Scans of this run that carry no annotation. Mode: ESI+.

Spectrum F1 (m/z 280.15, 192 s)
- large [>30%]: 261.9702; 262.8742; 247.9475
- medium [5-30%]: 190.9121; 219.9992; 233.9741; 236.0700; 238.0958; 235.0155; 252.0296; 244.0630; 218.0663; 194.0079; 210.1334; 222.1063; 220.9935; 215.9791; 211.8785; 249.0894
- small [<5%]: 208.0130; 205.9694

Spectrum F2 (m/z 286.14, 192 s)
- large [>30%]: 268.0345; 268.9246
- medium [5-30%]: 211.9847; 230.0399; 228.9068; 224.9184; 253.9114; 255.0472; 240.0336; 258.0546; 242.0023; 226.0459; 159.0632; 240.9864; 250.1107; 236.9682; 250.9486; 194.0031; 168.9720; 227.0462; 197.0512; 215.9485
- small [<5%]: 190.9288; 227.9911; 224.0550; 243.0993; 235.8985; 166.0221

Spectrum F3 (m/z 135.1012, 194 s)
- large [>30%]: 102.9065; 88.8989; 116.9340; 72.9130
- medium [5-30%]: 58.9726

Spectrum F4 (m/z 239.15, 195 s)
- large [>30%]: 220.9069; 182.0208
- medium [5-30%]: 194.9670; 207.0096; 192.9323; 153.9832; 222.1050; 178.9597; 210.9730; 197.0868; 203.0199; 194.0442; 153.0236
- small [<5%]: 71.9966; 114.0173; 106.9585; 132.9036; 167.0307

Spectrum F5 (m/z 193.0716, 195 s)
- large [>30%]: 176.9635; 137.9300; 149.0117
- medium [5-30%]: 166.9562; 178.0514; 152.9601; 130.8428; 124.9681; 107.0696; 163.0311; 135.0459; 123.9756; 151.0478; 150.0366; 89.0049; 134.0552; 151.9685
- small [<5%]: 105.9499; 110.0844; 135.9228; 164.9937

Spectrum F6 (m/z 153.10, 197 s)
- large [>30%]: 135.9622; 134.9488; 83.9302
- medium [5-30%]: 124.9887; 110.9930; 94.9279
- small [<5%]: 107.1378

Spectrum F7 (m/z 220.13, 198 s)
- large [>30%]: 202.9276; 201.9869; 174.0255; 94.8949
- medium [5-30%]: 192.0422; 125.9795; 130.0947; 175.9922; 184.9307; 187.9467; 139.9383; 159.9330; 161.0467; 178.0103
- small [<5%]: 97.8842; 95.9753; 163.9637; 174.9964

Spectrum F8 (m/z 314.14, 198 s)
- large [>30%]: 296.0060; 207.9914; 145.9371; 144.9379; 226.0049
- medium [5-30%]: 206.9784; 225.0060; 270.0403; 162.9701; 163.9529; 252.0258; 100.9458
- small [<5%]: 296.9428; 101.8874

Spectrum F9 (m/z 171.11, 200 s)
- large [>30%]: 152.9828; 153.8879
- medium [5-30%]: 72.9900; 138.9694; 125.9452; 110.9459; 125.0034; 142.8933

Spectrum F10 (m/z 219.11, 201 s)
- large [>30%]: 200.9180; 201.9250; 172.9247
- medium [5-30%]: 133.0677; 136.9370; 163.0167; 176.9318; 159.8849; 186.9160; 184.0616; 203.9216; 191.0388; 174.9791; 158.9320; 146.9325; 173.9536; 161.9596; 175.9803; 145.0286; 118.9562; 188.0279
- small [<5%]: 156.9418; 86.8824; 155.0291; 161.1009; 203.0928

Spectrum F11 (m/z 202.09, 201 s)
- large [>30%]: 141.8945
- medium [5-30%]: 183.9563; 145.8620; 173.9121; 159.9556; 184.9530
- small [<5%]: 169.9505

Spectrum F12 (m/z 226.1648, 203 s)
- large [>30%]: 207.9566; 208.9948
- medium [5-30%]: 183.9684; 169.9456; 180.0250; 165.9772; 167.9456; 194.0864; 198.1358; 178.0995; 189.8325; 141.9932
- small [<5%]: 181.0794

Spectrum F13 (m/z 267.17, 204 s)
- large [>30%]: 249.0286
- medium [5-30%]: 95.8884; 112.0121; 221.1270; 249.9405; 181.9181; 223.0294; 235.1010; 207.0770; 224.9589; 93.9790; 231.0440; 204.9595; 195.0202; 207.9226; 239.0191; 221.9293; 208.9973; 238.0150
- small [<5%]: 202.9905; 193.0469; 124.1204; 171.9952

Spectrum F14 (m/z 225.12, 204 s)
- large [>30%]: 207.0139; 164.9194; 207.8739
- medium [5-30%]: 196.9673; 179.0243; 146.9500; 192.8933; 188.9251; 182.9245; 138.9614
- small [<5%]: 93.9807; 181.9520; 181.0890

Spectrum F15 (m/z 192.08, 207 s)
- large [>30%]: 173.9892; 159.8794; 127.9684
- medium [5-30%]: 155.9977; 174.8718; 176.9047
- small [<5%]: 164.0088

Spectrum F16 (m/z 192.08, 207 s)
- large [>30%]: 160.0500
- medium [5-30%]: 177.0416; 128.1065; 132.0555; 98.0958; 174.9522

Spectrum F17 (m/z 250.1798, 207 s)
- large [>30%]: 157.9594; 160.9674; 231.9589; 90.8940
- medium [5-30%]: 203.9128; 232.9355; 149.9558; 206.0373
- small [<5%]: 190.0679; 155.8690; 135.9793

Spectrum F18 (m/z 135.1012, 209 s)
- large [>30%]: 88.8828; 72.8975; 116.9615
- medium [5-30%]: 102.9528; 107.0600; 58.9891

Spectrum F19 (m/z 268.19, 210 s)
- large [>30%]: 182.9422; 249.9920; 181.9154; 106.8937; 116.9160
- medium [5-30%]: 209.9283; 250.9707; 139.9902; 209.0063; 204.8892; 105.9259; 221.9478; 222.9828; 89.9210; 232.0357; 128.8601; 240.0826; 123.9070; 125.0639; 139.0176; 150.0791; 85.9888; 164.9539; 236.0102; 166.1889; 224.1560
- small [<5%]: 194.0748; 226.0110

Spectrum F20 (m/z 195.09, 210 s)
- large [>30%]: 176.8964; 137.8734; 162.9111
- medium [5-30%]: 149.0371; 178.0804; 166.9183; 149.9782; 152.9796; 135.0063; 107.9152; 83.9594; 150.9324

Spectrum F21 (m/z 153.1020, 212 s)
- large [>30%]: 134.8594; 83.9261
- medium [5-30%]: 111.0152; 124.9307; 107.0480; 96.8671; 135.9641
- small [<5%]: 137.9247; 70.0245; 95.0781; 93.0989

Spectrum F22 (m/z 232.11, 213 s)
- large [>30%]: 213.9829; 203.9560
- medium [5-30%]: 186.9715; 214.9388; 158.9468
- small [<5%]: 187.9301

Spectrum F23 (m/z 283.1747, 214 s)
- large [>30%]: 266.9304
- medium [5-30%]: 267.9165; 253.0505; 256.9378; 239.0813; 224.9325; 243.0476; 163.8362; 248.9478; 240.0032; 240.9589; 178.9483
- small [<5%]: 93.9524; 168.0343; 132.9970

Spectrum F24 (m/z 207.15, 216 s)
- large [>30%]: 189.0298
- medium [5-30%]: 164.9664; 122.0121; 160.9976; 189.9510; 151.0379; 178.9776; 71.9786; 144.9883; 136.9065; 132.9715; 175.0300; 146.9741; 96.9763; 174.0630; 147.9707; 150.0518; 164.0142
- small [<5%]: 162.1047; 163.0698; 191.9349

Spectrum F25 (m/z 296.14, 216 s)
- large [>30%]: 278.0312
- medium [5-30%]: 249.9990; 278.9057; 212.0315; 162.0110; 251.0043; 259.9876
- small [<5%]: 161.0061; 235.9852

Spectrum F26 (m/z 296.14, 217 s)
- large [>30%]: 296.1386
- medium [5-30%]: 131.0851; 57.0180; 148.1276; 264.2739; 159.0353; 88.1060; 271.2463

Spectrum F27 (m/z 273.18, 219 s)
- large [>30%]: 195.9796; 230.9826
- medium [5-30%]: 255.0716; 120.9405; 149.9307; 148.9384; 166.9537
- small [<5%]: 212.9282; 101.9961; 237.9661

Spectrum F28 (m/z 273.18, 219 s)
- large [>30%]: 196.1012; 150.0957
- medium [5-30%]: 231.1379; 167.0667; 121.1377; 149.0893; 102.1208

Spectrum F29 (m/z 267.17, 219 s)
- large [>30%]: 249.0205; 182.0029
- medium [5-30%]: 202.9386; 221.0951; 249.9448; 238.9991; 208.9747; 207.8984; 222.9725; 231.1118; 207.0432; 188.0700; 161.0486; 225.1300; 177.0160; 222.0505
- small [<5%]: 224.0149; 111.9431; 124.1105; 205.1053

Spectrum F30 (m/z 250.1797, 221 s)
- large [>30%]: 231.9581
- medium [5-30%]: 158.0485; 203.9549; 160.9256; 232.9374; 90.9197; 208.0360; 206.0422; 162.9123; 190.1294
- small [<5%]: 221.9425; 163.8660

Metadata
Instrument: LTQ Orbitrap XL
Preparation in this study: LC-HRMS/MS on LTQ Orbitrap XL, positive electrospray ionization mode.
Study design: Non-target screening of polar organic contaminants in Swiss wastewater effluent using high resolution MS/MS.
Material: wastewater effluent
Method: positive mode, LTQ Orbitrap XL
Title: Characterising Swiss Wastewater with HR-MS/MS 2014
Repository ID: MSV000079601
